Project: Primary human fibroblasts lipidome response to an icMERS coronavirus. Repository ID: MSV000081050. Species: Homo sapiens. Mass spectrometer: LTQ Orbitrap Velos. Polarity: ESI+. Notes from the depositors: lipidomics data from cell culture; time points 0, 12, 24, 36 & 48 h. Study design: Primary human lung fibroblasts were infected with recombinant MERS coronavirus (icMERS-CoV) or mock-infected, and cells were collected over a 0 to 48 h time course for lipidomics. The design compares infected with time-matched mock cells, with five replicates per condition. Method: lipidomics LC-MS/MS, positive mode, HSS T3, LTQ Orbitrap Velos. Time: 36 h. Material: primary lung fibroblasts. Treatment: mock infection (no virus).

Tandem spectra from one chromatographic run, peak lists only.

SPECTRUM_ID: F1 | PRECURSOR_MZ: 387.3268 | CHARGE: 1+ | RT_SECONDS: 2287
#, mass/charge, norm. int.
1, 201.181, 100
2, 369.342, 77
3, 173.007, 19
4, 219.176, 7
5, 229.236, 7
6, 370.238, 5
7, 257.050, 4
8, 202.130, 4

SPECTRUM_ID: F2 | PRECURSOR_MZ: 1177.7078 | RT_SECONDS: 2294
#, mass/charge, norm. int.
1, 886.671, 100
2, 885.665, 42
3, 884.670, 18
4, 1159.788, 5

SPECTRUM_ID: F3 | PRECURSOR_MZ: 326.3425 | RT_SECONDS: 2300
#, mass/charge, norm. int.
1, 250.963, 100
2, 308.322, 60
3, 266.129, 32
4, 309.278, 24
5, 240.990, 20
6, 290.172, 11
7, 267.177, 11
8, 282.042, 10
9, 284.284, 8
10, 263.296, 8
11, 194.240, 7
12, 291.151, 7
13, 175.010, 6
14, 236.158, 6
15, 245.089, 6
16, 215.108, 6
17, 139.139, 5
18, 183.094, 5
19, 241.872, 5
20, 273.131, 5
21, 300.282, 5
22, 281.188, 5
23, 239.114, 4
24, 298.130, 4
25, 199.964, 4

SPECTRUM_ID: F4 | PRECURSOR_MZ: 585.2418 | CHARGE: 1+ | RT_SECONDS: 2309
#, mass/charge, norm. int.
1, 568.067, 100
2, 211.110, 21
3, 340.077, 17
4, 475.436, 5
5, 566.600, 4

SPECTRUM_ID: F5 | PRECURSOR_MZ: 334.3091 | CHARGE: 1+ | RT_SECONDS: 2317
#, mass/charge, norm. int.
1, 316.369, 100
2, 172.146, 28
3, 173.004, 22
4, 166.145, 22
5, 203.193, 18
6, 100.021, 15
7, 292.272, 14
8, 324.116, 14
9, 232.293, 12
10, 221.230, 11
11, 218.168, 10
12, 248.245, 9
13, 165.147, 8
14, 208.164, 8
15, 217.189, 7
16, 109.113, 6
17, 88.904, 5

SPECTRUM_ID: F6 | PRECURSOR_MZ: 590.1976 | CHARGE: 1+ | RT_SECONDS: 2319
#, mass/charge, norm. int.
1, 573.503, 100
2, 572.662, 49
3, 571.842, 24
4, 225.153, 12
5, 489.786, 9
6, 529.843, 9
7, 548.388, 8
8, 581.104, 7
9, 332.390, 7
10, 505.549, 7
11, 335.349, 7
12, 532.775, 7
13, 390.422, 7
14, 290.288, 7
15, 265.179, 7
16, 527.758, 7
17, 543.714, 6
18, 502.434, 6
19, 235.250, 6
20, 526.677, 6
21, 302.900, 5
22, 495.345, 5
23, 352.257, 4
24, 369.375, 4

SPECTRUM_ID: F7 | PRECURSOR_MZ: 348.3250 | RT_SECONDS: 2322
#, mass/charge, norm. int.
1, 348.325, 100
2, 185.781, 1
3, 96.078, 1
4, 215.807, 1

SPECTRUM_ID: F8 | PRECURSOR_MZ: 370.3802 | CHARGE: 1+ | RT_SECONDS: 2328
#, mass/charge, norm. int.
1, 353.397, 100
2, 259.225, 36
3, 326.381, 33
4, 355.218, 21
5, 283.187, 15
6, 129.043, 11
7, 241.258, 11
8, 147.087, 8
9, 111.025, 8
10, 203.156, 5
11, 311.046, 5
12, 149.198, 5
13, 354.387, 4

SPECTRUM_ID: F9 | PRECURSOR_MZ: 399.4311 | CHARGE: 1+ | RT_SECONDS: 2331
#, mass/charge, norm. int.
1, 299.184, 100
2, 255.133, 75
3, 381.422, 32
4, 199.133, 20
5, 129.049, 16
6, 273.255, 13
7, 231.142, 11
8, 339.043, 6
9, 111.084, 5
10, 382.342, 4
11, 296.345, 4

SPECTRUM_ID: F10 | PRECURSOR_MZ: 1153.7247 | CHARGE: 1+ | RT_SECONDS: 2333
#, mass/charge, norm. int.
1, 846.497, 100
2, 1094.154, 40
3, 1095.461, 33
4, 1068.148, 20
5, 836.457, 19
6, 503.598, 18
7, 948.526, 17
8, 813.541, 17
9, 521.602, 17
10, 504.547, 16
11, 645.344, 15
12, 715.613, 13
13, 324.254, 12
14, 520.580, 10
15, 906.683, 9
16, 845.310, 7
17, 1108.642, 6
18, 1090.564, 5

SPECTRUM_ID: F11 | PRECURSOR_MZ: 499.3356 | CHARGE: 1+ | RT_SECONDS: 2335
#, mass/charge, norm. int.
1, 443.272, 100
2, 499.335, 15
3, 387.209, 14

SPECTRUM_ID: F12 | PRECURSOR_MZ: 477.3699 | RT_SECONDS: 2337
#, mass/charge, norm. int.
1, 459.413, 100
2, 460.308, 44
3, 432.450, 22
4, 417.417, 15
5, 419.345, 14
6, 469.242, 12
7, 335.358, 9
8, 442.751, 8
9, 151.127, 7
10, 415.407, 7
11, 421.272, 6
12, 449.387, 6
13, 265.077, 4
